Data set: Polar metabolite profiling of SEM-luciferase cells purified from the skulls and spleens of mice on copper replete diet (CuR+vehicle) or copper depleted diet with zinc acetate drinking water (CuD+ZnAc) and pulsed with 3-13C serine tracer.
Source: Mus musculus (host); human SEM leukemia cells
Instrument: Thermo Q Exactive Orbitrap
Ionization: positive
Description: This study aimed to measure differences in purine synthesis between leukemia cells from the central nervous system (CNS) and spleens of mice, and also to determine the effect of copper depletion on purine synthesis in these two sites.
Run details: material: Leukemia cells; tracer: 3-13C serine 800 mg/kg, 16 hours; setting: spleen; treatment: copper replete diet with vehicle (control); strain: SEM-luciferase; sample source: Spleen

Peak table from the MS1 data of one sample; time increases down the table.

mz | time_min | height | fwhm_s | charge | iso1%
271.096 | 8.92 | 5.6e5 | 21 | - | -
324.031 | 8.92 | 5.3e5 | 18 | - | -
89.042 | 8.92 | 5.0e5 | 13 | - | -
135.041 | 8.92 | 4.8e5 | 11 | - | -
117.138 | 8.92 | 3.4e5 | 8 | - | -
710.084 | 8.93 | 1.6e6 | 16 | - | -
200.102 | 8.93 | 1.2e6 | 11 | - | -
76.457 | 8.93 | 7.0e5 | 15 | - | -
485.100 | 8.93 | 5.8e5 | 14 | - | -
363.171 | 8.93 | 5.8e5 | 16 | - | -
142.049 | 8.93 | 5.1e5 | 9 | - | -
76.570 | 8.93 | 3.6e5 | 6 | - | -
840.123 | 8.93 | 3.4e5 | 11 | - | -
300.092 | 8.93 | 3.1e5 | 19 | - | -
214.226 | 8.93 | 3.0e5 | 10 | - | -
80.012 | 8.93 | 2.6e5 | 13 | - | -
114.054 | 8.95 | 1.6e6 | 22 | - | -
158.153 | 8.95 | 1.5e6 | 15 | - | -
70.065 | 8.95 | 1.4e6 | 7 | - | -
542.991 | 8.95 | 1.2e6 | 17 | - | -
401.117 | 8.95 | 1.2e6 | 17 | - | -
133.097 | 8.95 | 1.0e6 | 13 | - | -
806.094 | 8.95 | 9.0e5 | 13 | 1 | 49
76.459 | 8.95 | 8.5e5 | 16 | - | -
246.150 | 8.95 | 7.2e5 | 15 | - | -
532.350 | 8.95 | 5.9e5 | 30 | - | -
505.100 | 8.95 | 5.8e5 | 14 | - | -
405.175 | 8.95 | 5.2e5 | 15 | - | -
300.081 | 8.95 | 4.3e5 | 21 | - | -
177.032 | 8.95 | 4.2e5 | 15 | - | -
104.136 | 8.95 | 2.6e5 | 17 | - | -
347.001 | 8.97 | 1.0e6 | 15 | - | -
159.069 | 8.97 | 8.6e5 | 13 | - | -
488.328 | 8.97 | 5.2e5 | 42 | - | -
479.017 | 8.97 | 4.0e5 | 7 | - | -
120.101 | 8.97 | 2.9e5 | 10 | - | -
530.074 | 8.97 | 2.7e5 | 13 | - | -
176.165 | 8.97 | 2.7e5 | 9 | - | -
510.035 | 8.99 | 1.2e6 | 13 | - | -
340.972 | 8.99 | 6.8e5 | 9 | - | -
184.088 | 8.99 | 6.2e5 | 8 | - | -
530.019 | 8.99 | 5.2e5 | 13 | - | -
851.048 | 8.99 | 4.2e5 | 8 | - | -
318.163 | 8.99 | 3.8e5 | 8 | - | -
376.007 | 9.01 | 1.3e6 | 16 | - | -
563.088 | 9.01 | 8.0e5 | 19 | - | -
126.266 | 9.01 | 6.6e5 | 16 | - | -
504.730 | 9.01 | 5.4e5 | 15 | - | -
482.376 | 9.01 | 4.6e5 | 13 | - | -
274.061 | 9.01 | 4.4e5 | 19 | - | -
160.006 | 9.01 | 2.9e5 | 10 | - | -
620.403 | 9.03 | 6.7e5 | 33 | - | -
839.118 | 9.03 | 6.7e5 | 13 | - | -
505.340 | 9.03 | 6.1e5 | 15 | - | -
111.055 | 9.03 | 5.0e5 | 21 | - | -
584.111 | 9.03 | 3.5e5 | 8 | - | -
205.084 | 9.03 | 3.0e5 | 24 | - | -
147.055 | 9.03 | 2.0e5 | 14 | - | -
120.044 | 9.03 | 2.0e5 | 7 | - | -
419.059 | 9.05 | 1.6e6 | 15 | - | -
272.992 | 9.05 | 6.7e5 | 21 | - | -
74.060 | 9.05 | 5.8e5 | 90 | - | -
529.013 | 9.07 | 1.0e6 | 15 | - | -
560.044 | 9.07 | 1.0e6 | 16 | 1 | 34
863.041 | 9.07 | 1.0e6 | 11 | - | -
502.035 | 9.07 | 5.0e5 | 10 | - | -
320.060 | 9.07 | 5.0e5 | 10 | - | -
366.997 | 9.07 | 3.7e5 | 7 | - | -
435.194 | 9.07 | 3.2e5 | 14 | - | -
380.148 | 9.07 | 2.6e5 | 7 | - | -
230.061 | 9.09 | 9.7e5 | 24 | - | -
677.050 | 9.09 | 9.4e5 | 10 | - | -
613.126 | 9.09 | 8.8e5 | 8 | - | -
190.046 | 9.09 | 7.8e5 | 11 | - | -
390.968 | 9.09 | 7.0e5 | 13 | - | -
309.117 | 9.09 | 6.6e5 | 27 | - | -
155.010 | 9.09 | 5.7e5 | 19 | - | -
454.093 | 9.09 | 5.5e5 | 23 | - | -
449.025 | 9.09 | 5.4e5 | 15 | - | -
699.031 | 9.09 | 5.3e5 | 10 | - | -
356.070 | 9.09 | 4.8e5 | 11 | - | -
437.067 | 9.09 | 4.4e5 | 26 | - | -
518.223 | 9.09 | 3.8e5 | 29 | - | -
214.089 | 9.09 | 3.5e5 | 21 | - | -
198.075 | 9.09 | 3.1e5 | 42 | - | -
328.111 | 9.09 | 3.0e5 | 11 | - | -
210.194 | 9.09 | 2.8e5 | 50 | - | -
388.234 | 9.09 | 2.5e5 | 5 | - | -
530.988 | 9.11 | 8.3e5 | 8 | - | -
302.052 | 9.11 | 6.8e5 | 19 | - | -
538.044 | 9.11 | 6.1e5 | 14 | - | -
218.147 | 9.11 | 3.6e5 | 11 | - | -
394.961 | 9.11 | 3.4e5 | 9 | - | -
118.061 | 9.11 | 3.2e5 | 18 | - | -
219.094 | 9.11 | 2.7e5 | 14 | - | -
169.169 | 9.11 | 2.6e5 | 6 | - | -
708.454 | 9.11 | 2.5e5 | 22 | - | -
378.049 | 9.13 | 9.5e5 | 14 | - | -
376.974 | 9.13 | 5.8e5 | 15 | - | -
482.168 | 9.13 | 5.7e5 | 15 | - | -
392.965 | 9.13 | 5.6e5 | 15 | - | -
438.353 | 9.13 | 4.5e5 | 39 | - | -
216.982 | 9.13 | 3.3e5 | 11 | - | -
321.040 | 9.13 | 3.1e5 | 15 | - | -
290.018 | 9.13 | 2.4e5 | 16 | - | -
290.259 | 9.13 | 2.4e5 | 14 | - | -
358.105 | 9.13 | 2.1e5 | 10 | - | -
761.556 | 9.14 | 8.1e5 | 52 | - | -
935.108 | 9.14 | 4.9e5 | 16 | - | -
164.055 | 9.14 | 4.8e5 | 18 | - | -
420.309 | 9.14 | 4.2e5 | 41 | - | -
214.046 | 9.14 | 3.5e5 | 14 | - | -
403.966 | 9.14 | 3.4e5 | 6 | - | -
164.073 | 9.14 | 3.2e5 | 11 | - | -
378.971 | 9.14 | 3.1e5 | 11 | - | -
302.232 | 9.14 | 2.9e5 | 30 | - | -
150.026 | 9.14 | 2.3e5 | 7 | - | -
785.556 | 9.14 | 2.3e5 | 30 | - | -
472.101 | 9.14 | 2.2e5 | 18 | - | -
227.180 | 9.14 | 2.1e5 | 26 | - | -
138.091 | 9.14 | 1.9e5 | 7 | - | -
131.053 | 9.16 | 1.2e6 | 17 | - | -
284.043 | 9.16 | 6.5e5 | 21 | - | -
176.139 | 9.16 | 4.0e5 | 22 | - | -
175.024 | 9.16 | 3.3e5 | 16 | - | -
603.052 | 9.16 | 2.9e5 | 9 | - | -
426.346 | 9.16 | 2.7e5 | 10 | - | -
681.450 | 9.16 | 2.6e5 | 42 | - | -
119.085 | 9.16 | 2.1e5 | 9 | - | -
238.087 | 9.18 | 6.3e5 | 14 | - | -
117.138 | 9.18 | 3.8e5 | 17 | - | -
260.107 | 9.18 | 3.4e5 | 30 | - | -
128.070 | 9.18 | 2.8e5 | 15 | - | -
122.081 | 9.18 | 2.7e5 | 29 | - | -
216.045 | 9.18 | 2.6e5 | 6 | - | -
116.143 | 9.18 | 2.4e5 | 7 | - | -
97.028 | 9.20 | 6.2e5 | 7 | - | -
198.036 | 9.20 | 5.4e5 | 16 | - | -
302.007 | 9.20 | 4.4e5 | 11 | - | -
249.057 | 9.20 | 4.3e5 | 16 | - | -
453.029 | 9.20 | 3.7e5 | 10 | - | -
298.024 | 9.20 | 3.6e5 | 14 | - | -
331.040 | 9.20 | 3.5e5 | 10 | - | -
614.105 | 9.20 | 2.5e5 | 7 | - | -
614.450 | 9.20 | 1.7e5 | 10 | - | -
497.027 | 9.22 | 1.6e6 | 10 | - | -
330.032 | 9.22 | 5.5e5 | 10 | - | -
663.419 | 9.22 | 4.2e5 | 25 | - | -
270.095 | 9.22 | 2.5e5 | 50 | - | -
128.143 | 9.22 | 2.0e5 | 8 | - | -
438.196 | 9.22 | 2.0e5 | 14 | - | -
932.069 | 9.24 | 1.3e6 | 9 | 1 | 58
349.999 | 9.24 | 1.3e6 | 10 | - | -
829.074 | 9.24 | 8.1e5 | 9 | 1 | 48
511.064 | 9.24 | 6.9e5 | 11 | - | -
182.164 | 9.24 | 4.7e5 | 40 | - | -
813.118 | 9.24 | 4.5e5 | 7 | - | -
755.077 | 9.24 | 4.1e5 | 6 | - | -
519.005 | 9.24 | 3.8e5 | 6 | - | -
172.152 | 9.24 | 3.1e5 | 38 | - | -
214.069 | 9.24 | 2.7e5 | 27 | - | -
160.060 | 9.26 | 1.4e6 | 23 | - | -
600.016 | 9.26 | 9.8e5 | 9 | - | -
458.055 | 9.26 | 6.9e5 | 10 | - | -
788.583 | 9.26 | 6.2e5 | 31 | - | -
339.054 | 9.26 | 5.0e5 | 14 | - | -
664.427 | 9.26 | 4.9e5 | 53 | - | -
782.009 | 9.26 | 4.0e5 | 8 | - | -
214.178 | 9.26 | 3.4e5 | 30 | - | -
152.047 | 9.26 | 3.4e5 | 16 | - | -
621.999 | 9.26 | 3.2e5 | 10 | - | -
98.096 | 9.26 | 2.8e5 | 26 | - | -
187.071 | 9.26 | 2.7e5 | 8 | - | -
152.070 | 9.26 | 2.7e5 | 27 | - | -
348.012 | 9.26 | 2.2e5 | 9 | - | -
211.168 | 9.26 | 2.2e5 | 24 | - | -
97.028 | 9.28 | 1.4e6 | 13 | - | -
205.080 | 9.28 | 8.8e5 | 18 | - | -
342.053 | 9.28 | 6.4e5 | 16 | - | -
472.067 | 9.28 | 5.8e5 | 14 | - | -
508.076 | 9.28 | 5.3e5 | 13 | - | -
428.152 | 9.28 | 4.4e5 | 13 | - | -
158.044 | 9.28 | 4.1e5 | 19 | - | -
780.070 | 9.28 | 3.9e5 | 15 | - | -
492.005 | 9.28 | 3.8e5 | 10 | - | -
349.001 | 9.28 | 3.6e5 | 13 | - | -
354.320 | 9.28 | 3.0e5 | 18 | - | -
450.032 | 9.28 | 2.6e5 | 8 | - | -
273.992 | 9.28 | 2.5e5 | 10 | - | -
315.056 | 9.28 | 2.3e5 | 15 | - | -
289.045 | 9.28 | 2.2e5 | 6 | - | -
113.034 | 9.28 | 2.2e5 | 7 | - | -
159.157 | 9.28 | 2.0e5 | 15 | - | -
428.248 | 9.28 | 1.6e5 | 5 | - | -
280.127 | 9.30 | 1.3e6 | 190 | 1 | 25
858.075 | 9.30 | 6.8e5 | 9 | 1 | 40
239.144 | 9.30 | 5.8e5 | 64 | - | -
916.116 | 9.30 | 5.7e5 | 8 | - | -
428.059 | 9.30 | 5.6e5 | 17 | - | -
649.045 | 9.30 | 5.1e5 | 10 | - | -
774.022 | 9.30 | 4.8e5 | 7 | - | -
162.112 | 9.30 | 4.3e5 | 29 | - | -
393.083 | 9.30 | 3.6e5 | 22 | - | -
244.052 | 9.30 | 3.0e5 | 14 | - | -
198.148 | 9.30 | 2.6e5 | 11 | - | -
734.536 | 9.30 | 2.4e5 | 23 | - | -
639.038 | 9.32 | 9.0e5 | 9 | - | -
213.014 | 9.32 | 8.5e5 | 15 | - | -
296.053 | 9.32 | 5.5e5 | 15 | - | -
172.071 | 9.32 | 4.6e5 | 13 | - | -
227.063 | 9.32 | 4.3e5 | 15 | - | -
192.032 | 9.32 | 4.2e5 | 14 | - | -
460.177 | 9.32 | 3.8e5 | 33 | - | -
643.058 | 9.32 | 3.6e5 | 14 | - | -
741.093 | 9.32 | 3.6e5 | 11 | - | -
315.047 | 9.32 | 3.4e5 | 15 | - | -
775.068 | 9.32 | 3.4e5 | 10 | - | -
164.066 | 9.32 | 3.0e5 | 15 | - | -
729.012 | 9.32 | 3.0e5 | 8 | - | -
239.134 | 9.32 | 2.9e5 | 33 | - | -
687.049 | 9.32 | 2.7e5 | 6 | - | -
104.097 | 9.32 | 2.6e5 | 47 | - | -
395.087 | 9.32 | 2.6e5 | 9 | - | -
358.081 | 9.32 | 2.6e5 | 14 | - | -
752.484 | 9.32 | 2.3e5 | 14 | - | -
120.080 | 9.32 | 2.2e5 | 9 | - | -
193.158 | 9.32 | 2.1e5 | 11 | - | -
505.981 | 9.32 | 2.0e5 | 9 | - | -
411.142 | 9.34 | 5.6e5 | 22 | - | -
877.017 | 9.34 | 5.6e5 | 10 | - | -
129.065 | 9.34 | 3.7e5 | 25 | - | -
782.537 | 9.34 | 2.7e5 | 17 | - | -
150.058 | 9.34 | 2.7e5 | 34 | - | -
138.091 | 9.34 | 2.5e5 | 18 | - | -
107.008 | 9.34 | 2.5e5 | 10 | - | -
471.971 | 9.34 | 2.4e5 | 7 | - | -
312.103 | 9.34 | 2.1e5 | 13 | - | -
175.071 | 9.35 | 1.6e6 | 22 | - | -
349.057 | 9.35 | 1.1e6 | 17 | 1 | 23
491.003 | 9.35 | 8.7e5 | 16 | - | -
302.075 | 9.35 | 6.3e5 | 15 | - | -
932.098 | 9.35 | 4.7e5 | 7 | - | -
423.017 | 9.35 | 4.0e5 | 11 | - | -
758.537 | 9.35 | 3.8e5 | 31 | - | -
444.306 | 9.35 | 3.5e5 | 42 | - | -
746.572 | 9.35 | 3.5e5 | 50 | - | -
509.010 | 9.35 | 3.4e5 | 18 | - | -
138.068 | 9.35 | 2.7e5 | 22 | - | -
570.423 | 9.35 | 2.3e5 | 18 | - | -
144.157 | 9.35 | 1.9e5 | 14 | - | -
641.999 | 9.37 | 8.6e5 | 15 | 1 | 45
465.964 | 9.37 | 4.9e5 | 15 | - | -
789.588 | 9.37 | 3.8e5 | 46 | - | -
285.085 | 9.37 | 3.4e5 | 30 | - | -
428.051 | 9.37 | 3.0e5 | 9 | - | -
204.080 | 9.37 | 2.7e5 | 5 | - | -
791.123 | 9.39 | 9.1e5 | 15 | 1 | 33
131.162 | 9.39 | 5.2e5 | 171 | - | -
174.039 | 9.39 | 4.2e5 | 16 | - | -
819.093 | 9.39 | 3.8e5 | 10 | - | -
380.149 | 9.39 | 3.1e5 | 62 | - | -
396.373 | 9.39 | 2.5e5 | 11 | - | -
132.121 | 9.39 | 2.3e5 | 19 | - | -
235.052 | 9.39 | 1.5e5 | 9 | - | -
192.049 | 9.41 | 1.5e6 | 18 | - | -
360.097 | 9.41 | 1.4e6 | 13 | - | -
191.065 | 9.41 | 1.3e6 | 17 | - | -
755.110 | 9.41 | 1.1e6 | 13 | 1 | 29
126.054 | 9.41 | 1.1e6 | 14 | - | -
832.008 | 9.41 | 9.3e5 | 9 | 1 | 22
165.087 | 9.41 | 8.7e5 | 23 | - | -
257.036 | 9.41 | 8.5e5 | 15 | - | -
310.101 | 9.41 | 7.5e5 | 33 | - | -
278.077 | 9.41 | 7.3e5 | 8 | - | -
428.036 | 9.41 | 5.2e5 | 10 | - | -
784.553 | 9.41 | 4.4e5 | 50 | - | -
646.010 | 9.41 | 4.4e5 | 13 | - | -
297.023 | 9.41 | 4.1e5 | 8 | - | -
844.408 | 9.41 | 4.0e5 | 14 | - | -
811.573 | 9.41 | 3.9e5 | 32 | - | -
426.966 | 9.41 | 3.8e5 | 10 | - | -
169.169 | 9.41 | 3.5e5 | 22 | - | -
123.040 | 9.41 | 2.4e5 | 21 | - | -
723.479 | 9.41 | 2.2e5 | 18 | - | -
388.235 | 9.41 | 2.1e5 | 17 | - | -
400.284 | 9.41 | 2.1e5 | 9 | - | -
250.982 | 9.41 | 2.1e5 | 9 | - | -
247.160 | 9.41 | 2.0e5 | 13 | - | -
71.938 | 9.41 | 2.0e5 | 21 | - | -
255.003 | 9.41 | 1.9e5 | 10 | - | -
98.060 | 9.41 | 1.6e5 | 9 | - | -
235.088 | 9.43 | 1.6e6 | 24 | - | -
760.553 | 9.43 | 1.6e6 | 72 | - | -
786.569 | 9.43 | 1.2e6 | 61 | - | -
210.059 | 9.43 | 1.2e6 | 16 | - | -
424.066 | 9.43 | 6.8e5 | 10 | - | -
131.033 | 9.43 | 6.8e5 | 18 | - | -
572.034 | 9.43 | 5.9e5 | 14 | - | -
965.077 | 9.43 | 5.2e5 | 15 | - | -
247.087 | 9.43 | 5.0e5 | 19 | - | -
184.140 | 9.43 | 4.8e5 | 30 | - | -
446.069 | 9.43 | 4.0e5 | 8 | - | -
325.062 | 9.43 | 3.5e5 | 19 | - | -
221.018 | 9.43 | 3.3e5 | 7 | - | -
292.093 | 9.43 | 3.1e5 | 13 | - | -
325.049 | 9.43 | 3.1e5 | 6 | - | -
296.086 | 9.43 | 3.0e5 | 11 | - | -
289.046 | 9.43 | 3.0e5 | 8 | - | -
211.069 | 9.43 | 3.0e5 | 10 | - | -
762.560 | 9.43 | 2.7e5 | 11 | - | -
319.111 | 9.43 | 2.6e5 | 7 | - | -
96.044 | 9.43 | 2.5e5 | 31 | - | -
196.060 | 9.43 | 2.3e5 | 19 | - | -
307.054 | 9.43 | 2.2e5 | 18 | - | -
71.939 | 9.43 | 2.2e5 | 8 | - | -
190.049 | 9.43 | 2.1e5 | 11 | - | -
378.062 | 9.43 | 2.0e5 | 8 | - | -
423.070 | 9.43 | 1.5e5 | 7 | - | -
255.058 | 9.45 | 9.0e5 | 9 | - | -
649.431 | 9.45 | 7.8e5 | 24 | - | -
591.005 | 9.45 | 6.6e5 | 10 | - | -
276.110 | 9.45 | 6.0e5 | 15 | - | -
184.006 | 9.45 | 4.7e5 | 41 | - | -
365.050 | 9.45 | 4.3e5 | 11 | - | -
123.044 | 9.45 | 4.3e5 | 13 | - | -
274.084 | 9.45 | 3.9e5 | 10 | - | -
290.259 | 9.45 | 2.3e5 | 11 | - | -
370.047 | 9.45 | 1.7e5 | 7 | - | -
204.042 | 9.45 | 1.6e5 | 13 | - | -
466.033 | 9.47 | 1.5e6 | 10 | - | -
262.096 | 9.47 | 5.0e5 | 18 | - | -
141.018 | 9.47 | 4.3e5 | 27 | - | -
232.077 | 9.47 | 3.3e5 | 29 | - | -
336.312 | 9.47 | 3.1e5 | 39 | - | -
129.018 | 9.47 | 2.8e5 | 7 | - | -
771.058 | 9.49 | 1.4e6 | 6 | - | -
105.104 | 9.49 | 1.2e6 | 49 | - | -
776.052 | 9.49 | 9.7e5 | 10 | - | -
956.111 | 9.49 | 6.6e5 | 10 | 1 | 39
353.046 | 9.49 | 4.9e5 | 10 | - | -
526.398 | 9.49 | 3.5e5 | 34 | - | -
431.359 | 9.49 | 2.8e5 | 23 | - | -
222.109 | 9.49 | 2.3e5 | 7 | - | -
148.113 | 9.49 | 2.1e5 | 21 | - | -
438.196 | 9.49 | 1.8e5 | 6 | - | -
140.070 | 9.49 | 1.8e5 | 13 | - | -
245.036 | 9.51 | 1.6e6 | 13 | - | -
545.994 | 9.51 | 1.6e6 | 9 | 1 | 15
83.233 | 9.51 | 4.1e5 | 9 | - | -
83.232 | 9.51 | 3.5e5 | 10 | - | -
912.081 | 9.51 | 3.3e5 | 7 | - | -
150.026 | 9.51 | 2.1e5 | 19 | - | -
912.137 | 9.51 | 1.7e5 | 7 | - | -
112.039 | 9.53 | 9.0e5 | 56 | - | -
756.142 | 9.53 | 7.7e5 | 8 | 1 | 35
416.049 | 9.53 | 5.4e5 | 9 | - | -
484.077 | 9.53 | 5.3e5 | 14 | - | -
917.075 | 9.53 | 3.9e5 | 10 | - | -
342.087 | 9.53 | 2.5e5 | 17 | - | -
748.068 | 9.53 | 2.4e5 | 5 | - | -
398.040 | 9.53 | 2.3e5 | 7 | - | -
98.901 | 9.53 | 1.6e5 | 6 | - | -
851.064 | 9.55 | 1.2e6 | 11 | 1 | 38
142.019 | 9.55 | 1.0e6 | 11 | - | -
142.018 | 9.55 | 4.9e5 | 7 | - | -
897.163 | 9.55 | 4.4e5 | 5 | - | -
401.129 | 9.55 | 2.6e5 | 15 | - | -
184.054 | 9.55 | 2.1e5 | 19 | - | -
116.143 | 9.55 | 2.0e5 | 92 | - | -
607.047 | 9.56 | 6.3e5 | 8 | - | -
357.106 | 9.56 | 5.9e5 | 16 | - | -
425.157 | 9.56 | 3.2e5 | 16 | - | -
86.060 | 9.56 | 2.7e5 | 23 | - | -
992.087 | 9.56 | 2.3e5 | 7 | - | -
136.039 | 9.56 | 2.1e5 | 6 | - | -
200.183 | 9.56 | 1.7e5 | 8 | - | -
757.057 | 9.58 | 1.1e6 | 19 | - | -
386.042 | 9.58 | 9.0e5 | 9 | - | -
220.000 | 9.58 | 5.9e5 | 18 | - | -
347.151 | 9.58 | 4.9e5 | 10 | - | -
646.054 | 9.58 | 4.6e5 | 15 | - | -
146.164 | 9.58 | 3.4e5 | 7 | - | -
778.566 | 9.58 | 3.4e5 | 9 | - | -
104.114 | 9.58 | 3.1e5 | 21 | - | -
262.143 | 9.58 | 2.7e5 | 14 | - | -
734.536 | 9.58 | 2.5e5 | 15 | - | -
119.085 | 9.58 | 2.1e5 | 11 | - | -
70.231 | 9.58 | 1.7e5 | 7 | - | -
706.571 | 9.60 | 1.6e6 | 8 | - | -
512.022 | 9.60 | 1.2e6 | 16 | - | -
120.966 | 9.60 | 1.0e6 | 34 | - | -
283.023 | 9.60 | 1.0e6 | 15 | - | -
847.594 | 9.60 | 9.1e5 | 8 | 2 | 163
717.060 | 9.60 | 9.1e5 | 9 | - | -
106.113 | 9.60 | 6.4e5 | 36 | - | -
898.079 | 9.60 | 6.2e5 | 13 | - | -
939.107 | 9.60 | 5.3e5 | 7 | - | -
527.046 | 9.60 | 5.2e5 | 10 | - | -
270.140 | 9.60 | 5.1e5 | 16 | - | -
868.595 | 9.60 | 4.6e5 | 10 | - | -
